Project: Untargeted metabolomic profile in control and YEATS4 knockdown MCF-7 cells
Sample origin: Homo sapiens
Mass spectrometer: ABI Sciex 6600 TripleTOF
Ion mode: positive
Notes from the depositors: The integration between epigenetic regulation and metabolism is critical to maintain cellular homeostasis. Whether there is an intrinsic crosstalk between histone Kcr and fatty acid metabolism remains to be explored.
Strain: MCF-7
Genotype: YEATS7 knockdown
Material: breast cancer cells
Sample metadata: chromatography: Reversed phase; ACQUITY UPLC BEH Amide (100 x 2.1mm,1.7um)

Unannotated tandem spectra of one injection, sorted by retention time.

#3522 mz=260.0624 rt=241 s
Peak m/z:
54.985, 71.954, 98.976
Relative:
3, 3, 100

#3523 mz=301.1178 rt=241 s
Peak m/z:
56.965, 71.070, 72.965, 82.005, 82.984, 86.098, 97.992, 98.978, 124.014, 125.033, 126.025, 140.043, 142.998, 152.047, 153.027, 155.937, 161.133, 167.046, 170.016, 171.040, 182.060, 188.065, 188.916, 190.026, 198.040, 198.971, 214.981, 259.964
Relative:
7, 2, 2, 2, 2, 4, 35, 20, 2, 2, 26, 2, 2, 2, 7, 2, 2, 2, 100, 2, 2, 7, 2, 2, 2, 2, 4, 4

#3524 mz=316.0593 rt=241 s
Peak m/z:
56.995, 81.998, 97.992, 98.978, 102.906, 112.052, 123.130, 126.027, 158.089, 170.018, 185.032, 187.041, 188.079, 192.924, 195.993, 198.967, 211.938, 214.965, 215.823, 226.018, 229.914, 233.856, 235.127, 242.109, 244.037, 256.108, 270.051, 275.037
Relative:
33, 33, 67, 67, 33, 33, 33, 67, 33, 100, 33, 33, 33, 33, 33, 67, 33, 67, 33, 33, 33, 33, 33, 33, 33, 33, 67, 67

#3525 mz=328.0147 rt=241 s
Peak m/z:
98.972, 126.032, 132.079, 142.093, 148.051, 152.061, 154.940, 157.969, 168.079, 170.029, 170.987, 172.957, 183.013, 188.036, 196.034, 196.172, 196.962, 198.969, 208.002, 208.160, 213.979, 214.963, 215.136, 216.970, 226.965, 237.998, 268.971, 310.023
Relative:
7, 7, 3, 3, 3, 3, 7, 3, 3, 3, 3, 3, 3, 3, 3, 3, 3, 13, 3, 3, 3, 100, 3, 7, 7, 7, 16, 7

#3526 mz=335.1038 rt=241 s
Peak m/z:
56.965, 67.984, 81.997, 82.980, 86.102, 97.992, 120.084, 126.027, 147.013, 158.035, 160.048, 160.999, 170.018, 176.041, 178.062, 186.028, 188.034, 190.022, 204.040, 205.021, 214.959, 222.053, 232.973, 268.966, 276.065, 317.128
Relative:
6, 7, 3, 2, 2, 15, 2, 16, 8, 2, 3, 2, 100, 9, 2, 10, 5, 2, 64, 2, 2, 5, 2, 2, 2, 2

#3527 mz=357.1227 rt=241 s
Peak m/z:
67.985, 74.075, 86.102, 96.961, 97.994, 98.982, 103.013, 133.954, 147.013, 151.977, 164.050, 166.012, 168.014, 168.968, 170.020, 171.020, 174.025, 186.030, 196.980, 204.036, 221.034, 244.037, 253.972, 257.985, 266.027, 298.044, 337.102, 339.082
Relative:
67, 33, 33, 33, 67, 33, 33, 67, 67, 33, 33, 33, 33, 33, 67, 67, 33, 67, 67, 100, 67, 67, 67, 100, 100, 67, 67, 100

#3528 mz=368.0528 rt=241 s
Peak m/z:
170.011, 172.948, 184.950, 187.998, 210.056, 236.945, 237.075, 239.094, 239.962, 242.188, 244.031, 244.773, 245.231, 252.096, 268.031, 286.036, 305.983, 307.990, 308.970, 309.257, 319.181, 320.224, 327.137, 337.097, 341.911, 345.115, 354.900, 357.120
Relative:
33, 67, 33, 33, 100, 33, 29, 29, 29, 29, 33, 29, 29, 33, 100, 100, 33, 33, 33, 33, 33, 33, 33, 33, 33, 33, 33, 33

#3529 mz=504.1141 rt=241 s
Peak m/z:
118.993, 248.807, 251.093, 261.135, 271.251, 280.972, 286.014, 308.859, 321.024, 328.047, 338.983, 352.730, 359.415, 362.058, 370.065, 373.051, 383.126, 391.100, 401.716, 412.052, 413.045, 414.992, 416.055, 423.782, 444.044, 445.076, 446.105, 486.113
Relative:
50, 50, 50, 50, 50, 50, 50, 50, 50, 50, 50, 50, 50, 50, 50, 50, 50, 50, 50, 100, 50, 50, 50, 50, 50, 100, 50, 100

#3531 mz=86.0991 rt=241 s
Peak m/z:
40.921, 41.041, 42.034, 43.055, 43.923, 44.052, 46.054, 48.033, 49.048, 52.048, 53.002, 54.001, 56.051, 56.920, 57.059, 58.017, 61.067, 68.080, 69.072, 70.064, 70.981, 72.026, 72.989, 74.949
Relative:
3, 100, 8, 78, 3, 60, 3, 3, 3, 3, 4, 4, 8, 3, 3, 3, 3, 3, 3, 8, 3, 3, 3, 3

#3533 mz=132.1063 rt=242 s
Peak m/z:
41.040, 43.055, 44.051, 69.072, 86.099
Relative:
27, 63, 100, 2, 26

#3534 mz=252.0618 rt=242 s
Peak m/z:
41.039, 43.055, 44.051, 55.019, 55.983, 56.966, 67.985, 69.067, 71.954, 72.964, 84.963, 86.098, 86.976, 97.994, 99.059, 101.000, 108.014, 122.028, 124.044, 125.028, 126.027, 128.993, 140.038, 142.060, 152.041, 155.122, 170.055, 188.067
Relative:
5, 12, 22, 5, 5, 100, 5, 5, 7, 7, 7, 58, 7, 12, 7, 7, 13, 12, 56, 7, 31, 9, 27, 12, 12, 7, 73, 12

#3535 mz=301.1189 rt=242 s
Peak m/z:
44.050, 56.966, 72.962, 81.999, 82.982, 83.980, 84.962, 86.098, 97.993, 108.016, 110.976, 113.987, 122.033, 124.047, 126.027, 132.108, 140.038, 142.061, 152.043, 153.026, 156.037, 170.053, 171.035, 188.065, 242.076, 256.029, 283.146, 284.135
Relative:
3, 36, 12, 10, 5, 5, 6, 20, 45, 8, 5, 5, 8, 23, 36, 5, 17, 12, 12, 36, 5, 100, 5, 13, 5, 8, 6, 8

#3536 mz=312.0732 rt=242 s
Peak m/z:
56.967, 72.963, 83.981, 84.962, 86.103, 97.990, 98.976, 113.993, 124.045, 126.027, 132.108, 140.042, 142.053, 152.047, 153.027, 170.053, 188.063, 198.979, 230.080, 252.074, 301.150
Relative:
4, 4, 4, 4, 4, 4, 10, 4, 8, 4, 4, 6, 4, 4, 10, 100, 10, 15, 4, 4, 4

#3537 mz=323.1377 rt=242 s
Peak m/z:
40.033, 56.967, 86.101, 89.115, 98.978, 120.084, 128.825, 132.108, 149.045, 152.019, 162.069, 168.039, 170.056, 176.003, 178.019, 181.073, 188.063, 190.028, 191.019, 192.001, 204.010, 205.039, 210.052, 222.025, 226.802, 240.999, 279.116, 323.138
Relative:
15, 15, 45, 30, 30, 15, 15, 30, 15, 15, 15, 30, 82, 30, 30, 15, 15, 15, 15, 45, 15, 30, 45, 15, 15, 100, 30, 30

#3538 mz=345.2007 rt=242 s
Peak m/z:
56.967, 83.000, 86.100, 95.016, 111.007, 124.056, 127.065, 132.106, 153.026, 154.077, 155.024, 156.044, 168.090, 170.056, 172.086, 173.072, 191.080, 196.089, 214.096, 232.111, 239.161, 267.169, 285.176, 286.166, 287.151, 303.189, 304.176, 322.181
Relative:
10, 7, 23, 7, 10, 3, 7, 7, 10, 7, 7, 7, 13, 26, 7, 25, 7, 13, 100, 7, 13, 17, 73, 10, 7, 7, 35, 7

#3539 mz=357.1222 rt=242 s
Peak m/z:
74.073, 86.100, 142.942, 147.069, 150.869, 153.069, 158.919, 168.070, 170.056, 170.932, 184.935, 188.046, 192.007, 195.063, 201.006, 207.048, 210.048, 213.044, 214.112, 226.022, 256.023, 285.178, 286.169, 298.053, 304.169, 337.125, 339.066, 343.873
Relative:
40, 40, 20, 20, 20, 20, 20, 40, 40, 20, 20, 20, 20, 20, 20, 40, 40, 20, 40, 40, 60, 100, 40, 40, 60, 40, 60, 40

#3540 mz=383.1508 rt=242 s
Peak m/z:
86.096, 87.097, 99.085, 107.089, 114.865, 132.106, 159.980, 170.055, 172.145, 185.065, 187.045, 208.012, 210.011, 213.831, 222.094, 224.032, 240.990, 244.035, 252.045, 256.000, 267.040, 270.055, 288.079, 301.150, 323.143, 339.107, 342.072, 357.117
Relative:
23, 8, 8, 8, 8, 15, 8, 23, 8, 8, 15, 8, 8, 8, 8, 8, 8, 8, 23, 8, 15, 48, 15, 43, 100, 15, 23, 15

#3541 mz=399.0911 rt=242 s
Peak m/z:
70.069, 86.100, 97.033, 136.074, 151.149, 154.060, 154.944, 162.079, 170.016, 172.952, 183.156, 191.041, 203.962, 209.059, 210.025, 227.075, 250.109, 256.975, 267.997, 270.039, 286.040, 301.159, 304.054, 313.144, 323.148, 341.144, 358.129, 381.082
Relative:
5, 5, 11, 5, 5, 5, 5, 5, 5, 5, 5, 5, 5, 5, 11, 11, 16, 11, 11, 16, 100, 16, 11, 11, 11, 16, 21, 11

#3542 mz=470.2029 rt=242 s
Peak m/z:
132.103, 151.083, 174.046, 176.093, 208.046, 221.958, 226.009, 228.057, 237.983, 254.012, 256.025, 268.020, 270.235, 270.785, 273.875, 286.045, 313.131, 321.057, 328.052, 339.071, 357.114, 393.084, 399.123, 411.122, 413.670, 429.148, 452.171, 470.204
Relative:
2, 1, 1, 1, 1, 1, 1, 1, 1, 1, 2, 1, 1, 1, 1, 1, 2, 1, 2, 3, 5, 2, 2, 4, 2, 2, 2, 100

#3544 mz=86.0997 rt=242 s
Peak m/z:
41.042, 42.035, 43.056, 44.051, 53.999, 56.052
Relative:
100, 4, 47, 36, 4, 2

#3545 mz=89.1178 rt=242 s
Peak m/z:
42.021, 43.031, 44.059, 45.033, 46.075, 47.069
Relative:
4, 100, 6, 4, 11, 4

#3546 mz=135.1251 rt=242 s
Peak m/z:
40.031, 41.038, 42.046, 43.053, 44.050, 45.057, 46.074, 72.090, 89.118
Relative:
2, 2, 5, 18, 51, 39, 100, 3, 47

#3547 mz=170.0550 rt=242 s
Peak m/z:
45.057, 46.068, 56.967, 66.075, 68.051, 70.071, 71.954, 81.003, 83.063, 83.979, 84.963, 89.118, 93.062, 96.073, 97.076, 97.992, 99.081, 108.014, 109.089, 111.096, 112.076, 115.056, 122.025, 124.091, 125.072, 127.012, 133.918, 135.100
Relative:
12, 12, 100, 12, 25, 12, 12, 25, 37, 25, 12, 37, 12, 25, 12, 25, 12, 37, 12, 12, 12, 50, 12, 37, 37, 12, 12, 12

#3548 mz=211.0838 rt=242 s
Peak m/z:
56.966, 65.968, 66.989, 68.025, 69.018, 71.956, 72.963, 81.005, 81.997, 82.984, 83.977, 84.962, 93.059, 95.979, 96.997, 97.992, 98.968, 100.993, 105.998, 106.985, 108.017, 109.004, 110.977, 122.033, 124.045, 126.024, 140.043, 170.056
Relative:
100, 6, 3, 3, 3, 8, 3, 8, 3, 3, 6, 3, 3, 3, 6, 16, 3, 6, 3, 3, 14, 3, 6, 14, 14, 8, 8, 8

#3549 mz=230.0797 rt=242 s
Peak m/z:
54.986, 56.965, 71.952, 72.960, 82.001, 98.979, 108.016, 109.035, 110.980, 124.047, 140.043, 153.027, 170.051
Relative:
3, 16, 4, 2, 2, 100, 6, 2, 2, 8, 3, 15, 3

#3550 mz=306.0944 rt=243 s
Peak m/z:
174.046
Relative:
100

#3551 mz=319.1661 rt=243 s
Peak m/z:
86.099, 142.019, 168.012, 170.055, 174.044, 175.000, 188.067, 217.047, 221.032, 301.157, 306.094
Relative:
5, 5, 3, 3, 100, 3, 3, 4, 5, 3, 4

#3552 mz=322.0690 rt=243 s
Peak m/z:
43.058, 56.967, 86.096, 87.102, 124.047, 132.106, 140.048, 140.926, 142.018, 144.041, 147.051, 153.019, 156.022, 161.049, 162.063, 164.115, 169.026, 170.055, 171.024, 176.039, 190.020, 204.042, 226.009, 228.025, 301.150, 305.187, 310.073, 322.067
Relative:
7, 7, 38, 11, 7, 15, 4, 4, 7, 4, 4, 4, 4, 4, 7, 4, 4, 23, 4, 7, 100, 11, 11, 7, 11, 7, 7, 23

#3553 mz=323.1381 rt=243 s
Peak m/z:
86.098, 89.116, 98.980, 132.105, 146.954, 153.020, 154.058, 162.065, 170.051, 171.033, 172.043, 176.018, 176.993, 179.056, 180.042, 190.018, 191.019, 192.023, 193.082, 195.142, 210.054, 219.043, 222.015, 225.032, 227.022, 240.988, 294.097, 323.143
Relative:
100, 29, 29, 29, 15, 15, 15, 15, 29, 29, 15, 15, 15, 15, 15, 59, 29, 15, 15, 15, 15, 15, 15, 15, 29, 44, 29, 29

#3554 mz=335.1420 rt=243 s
Peak m/z:
56.966, 67.983, 86.098, 147.020, 160.046, 160.997, 170.055, 176.044, 178.060, 186.029, 190.020, 204.038, 222.050, 317.123
Relative:
6, 8, 4, 14, 8, 3, 6, 18, 3, 13, 3, 100, 6, 4

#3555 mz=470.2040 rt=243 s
Peak m/z:
176.044, 186.031, 204.042, 256.029, 321.080, 335.136, 339.107, 357.112, 411.119, 413.656, 470.207
Relative:
1, 1, 2, 1, 1, 1, 1, 3, 1, 1, 100

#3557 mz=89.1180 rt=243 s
Peak m/z:
40.030, 41.034, 42.022, 42.909, 43.031, 43.921, 44.058, 45.000, 46.075, 48.019, 48.939, 49.945, 51.963, 52.991, 57.052, 62.065, 68.924, 70.968, 72.080, 73.975, 75.046, 75.958, 76.939, 78.025
Relative:
3, 3, 3, 3, 100, 2, 6, 6, 14, 2, 2, 2, 2, 2, 3, 2, 2, 2, 3, 2, 2, 2, 2, 2

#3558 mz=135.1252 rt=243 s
Peak m/z:
40.030, 41.036, 42.045, 43.051, 44.051, 45.057, 45.939, 46.074, 55.018, 72.090, 89.118
Relative:
4, 3, 6, 15, 72, 41, 2, 100, 2, 4, 52

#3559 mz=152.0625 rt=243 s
Peak m/z:
43.029, 55.031, 80.025, 82.040, 89.119, 107.038, 109.051, 110.038, 134.050, 135.034, 152.062
Relative:
6, 3, 5, 8, 4, 8, 2, 52, 4, 100, 15

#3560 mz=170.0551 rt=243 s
Peak m/z:
45.038, 45.917, 54.983, 56.966, 59.040, 67.033, 68.052, 70.067, 71.955, 80.051, 81.048, 81.997, 83.063, 83.976, 84.958, 93.051, 96.081, 97.034, 97.990, 108.016, 109.079, 110.038, 111.094, 115.066, 124.089, 135.034, 142.063, 152.065
Relative:
9, 9, 18, 100, 9, 9, 27, 35, 9, 9, 9, 18, 27, 9, 9, 9, 18, 9, 18, 18, 9, 18, 18, 18, 44, 61, 18, 18

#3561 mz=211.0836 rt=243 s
Peak m/z:
40.969, 51.898, 54.986, 55.982, 56.966, 71.958, 72.964, 79.990, 81.006, 81.996, 82.981, 83.977, 84.963, 86.097, 100.994, 106.001, 108.016, 109.993, 112.925, 122.034, 124.045, 125.031, 127.007, 140.045, 140.919, 152.043, 154.055, 170.054
Relative:
6, 3, 3, 3, 100, 3, 3, 3, 6, 6, 6, 10, 6, 3, 6, 6, 35, 6, 10, 13, 19, 6, 6, 10, 6, 6, 6, 6

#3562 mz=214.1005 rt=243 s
Peak m/z:
43.054, 44.050, 56.967, 69.073, 76.013, 83.000, 86.099, 97.066, 100.022, 101.011, 108.014, 111.008, 112.025, 113.009, 122.045, 124.090, 126.050, 127.068, 135.072, 137.042, 140.003, 143.056, 154.034, 158.875, 165.054, 168.092, 169.079, 179.072
Relative:
7, 15, 37, 7, 7, 94, 100, 7, 15, 15, 7, 29, 15, 15, 7, 7, 7, 15, 7, 7, 7, 15, 7, 7, 7, 65, 7, 7

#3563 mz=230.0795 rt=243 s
Peak m/z:
54.987, 56.965, 71.953, 98.977, 108.013, 124.047, 140.041, 152.039, 153.027, 170.056
Relative:
4, 18, 3, 100, 4, 7, 4, 2, 9, 3

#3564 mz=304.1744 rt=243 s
Peak m/z:
40.962, 55.959, 56.965, 67.981, 69.073, 71.954, 72.078, 72.958, 84.958, 89.119, 97.993, 98.977, 118.092, 124.043, 125.053, 127.064, 140.045, 142.066, 143.066, 152.046, 153.027, 155.043, 156.046, 170.049, 173.073, 188.067, 191.089, 287.142
Relative:
4, 4, 13, 4, 4, 9, 4, 9, 4, 9, 9, 51, 9, 13, 9, 18, 9, 9, 9, 13, 13, 9, 13, 27, 100, 13, 9, 9

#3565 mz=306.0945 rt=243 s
Peak m/z:
174.045
Relative:
100

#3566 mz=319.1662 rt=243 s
Peak m/z:
174.043, 221.025, 261.136, 301.159, 306.088
Relative:
100, 3, 2, 2, 2

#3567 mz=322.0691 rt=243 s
Peak m/z:
86.099, 87.103, 120.075, 132.106, 133.113, 147.940, 152.038, 153.025, 158.995, 161.045, 162.042, 165.965, 170.056, 171.038, 173.025, 174.012, 179.063, 181.060, 188.065, 189.041, 190.020, 204.042, 217.057, 226.013, 228.031, 254.115, 256.025, 319.143
Relative:
36, 4, 4, 7, 4, 2, 2, 2, 2, 2, 2, 2, 11, 2, 2, 2, 2, 4, 4, 2, 100, 4, 4, 4, 4, 4, 7, 4

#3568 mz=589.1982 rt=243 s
Peak m/z:
174.045, 306.093
Relative:
6, 100

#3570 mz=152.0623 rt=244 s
Peak m/z:
43.032, 55.031, 65.018, 80.027, 82.044, 83.028, 107.041, 109.055, 110.041, 134.048, 135.035, 152.060
Relative:
4, 6, 2, 7, 10, 2, 5, 2, 47, 3, 100, 15

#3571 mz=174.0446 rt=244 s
Peak m/z:
56.021, 56.964, 58.016, 60.906, 65.884, 67.917, 80.004, 86.095, 87.101, 88.972, 93.012, 97.031, 107.035, 110.041, 112.954, 114.069, 120.158, 120.962, 123.041, 125.127, 125.929, 127.145, 128.113, 129.084, 135.033, 152.059, 164.057, 168.981
Relative:
12, 24, 12, 12, 12, 12, 12, 24, 24, 12, 24, 12, 12, 37, 12, 24, 10, 10, 10, 10, 10, 10, 10, 10, 100, 12, 12, 12

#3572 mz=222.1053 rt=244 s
Peak m/z:
69.036, 71.954, 80.049, 84.046, 96.047, 97.030, 98.063, 98.979, 109.030, 126.057, 138.060, 144.072
Relative:
2, 2, 3, 11, 8, 7, 5, 100, 4, 13, 22, 10

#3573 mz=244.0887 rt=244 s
Peak m/z:
54.987, 56.966, 70.069, 72.946, 83.001, 84.051, 86.092, 96.047, 97.028, 98.056, 98.976, 101.008, 101.971, 111.005, 112.055, 112.987, 113.922, 114.929, 118.091, 124.044, 126.060, 138.058, 143.033, 144.067, 152.064, 157.854, 226.077, 244.090
Relative:
19, 19, 9, 9, 19, 9, 9, 19, 19, 9, 70, 37, 9, 9, 100, 9, 9, 9, 28, 19, 9, 19, 19, 28, 19, 19, 47, 87

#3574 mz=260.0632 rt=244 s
Peak m/z:
54.988, 56.965, 85.033, 98.978, 126.986, 159.004, 170.056, 244.090
Relative:
5, 5, 7, 100, 3, 5, 3, 3

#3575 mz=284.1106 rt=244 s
Peak m/z:
135.033, 152.062
Relative:
4, 100

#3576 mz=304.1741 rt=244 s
Peak m/z:
135.035, 152.060, 170.053, 173.074
Relative:
4, 100, 4, 3

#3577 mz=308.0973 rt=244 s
Peak m/z:
76.024, 84.047, 86.096, 86.908, 93.894, 100.026, 107.932, 120.083, 129.170, 130.060, 142.083, 147.998, 152.055, 153.013, 158.034, 162.010, 170.055, 173.083, 174.047, 175.050, 175.793, 176.050, 177.820, 178.103, 215.177, 239.268, 246.798, 308.101
Relative:
3, 3, 3, 3, 3, 3, 3, 6, 3, 3, 3, 3, 3, 3, 3, 3, 6, 3, 100, 53, 3, 69, 3, 3, 6, 6, 6, 6
